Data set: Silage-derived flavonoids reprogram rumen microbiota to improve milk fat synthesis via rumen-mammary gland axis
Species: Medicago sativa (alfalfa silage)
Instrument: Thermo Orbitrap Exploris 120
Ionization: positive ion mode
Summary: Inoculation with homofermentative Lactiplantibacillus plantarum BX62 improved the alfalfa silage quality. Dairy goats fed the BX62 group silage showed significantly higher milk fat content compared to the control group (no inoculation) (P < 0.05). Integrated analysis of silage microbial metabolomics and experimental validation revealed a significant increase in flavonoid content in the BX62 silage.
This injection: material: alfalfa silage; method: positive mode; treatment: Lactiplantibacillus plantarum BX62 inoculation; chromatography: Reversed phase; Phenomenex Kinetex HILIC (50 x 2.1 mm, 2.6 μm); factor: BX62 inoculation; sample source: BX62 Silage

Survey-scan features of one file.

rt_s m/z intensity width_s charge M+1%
180 550.2430 4.0e6 4 1 36
180 561.2432 1.3e6 2 - -
180 195.1378 8.8e6 3 1 14
180 320.1525 8.4e6 3 1 15
180 231.1589 7.6e6 3 1 13
180 287.1256 5.1e6 3 1 12
180 433.1130 4.3e6 3 1 25
180 301.1756 2.0e6 3 - -
180 177.1272 1.8e6 3 - -
180 251.1025 1.8e6 3 - -
180 309.0869 1.8e6 5 - -
180 245.1284 1.8e6 3 - -
180 219.0762 1.7e6 3 - -
180 535.1965 1.6e6 3 1 42
180 593.2019 1.5e6 3 1 45
180 269.0896 1.4e6 5 - -
180 174.0547 1.4e6 3 - -
180 247.1076 3.2e6 4 1 16
180 188.0703 3.0e6 8 - -
180 167.1428 2.5e6 5 - -
180 364.1423 1.8e6 4 - -
180 389.1595 1.7e6 4 - -
180 314.1960 1.3e6 4 - -
181 173.1323 5.0e6 5 1 14
181 206.0810 4.6e6 4 1 13
181 625.1404 4.0e6 3 1 31
181 201.1119 3.5e6 3 - -
181 445.1260 3.4e6 3 1 27
181 348.2168 2.1e6 5 - -
181 177.0544 2.1e6 7 - -
181 227.0913 2.0e6 3 - -
181 181.0859 1.9e6 3 - -
181 647.1224 1.6e6 3 - -
181 835.3160 1.5e6 2 - -
181 223.0939 4.7e6 3 - -
181 344.2078 3.9e6 3 1 17
181 522.2911 2.2e6 3 1 26
181 133.1010 2.1e6 7 - -
181 287.0549 1.7e6 3 - -
181 435.1648 1.7e6 7 - -
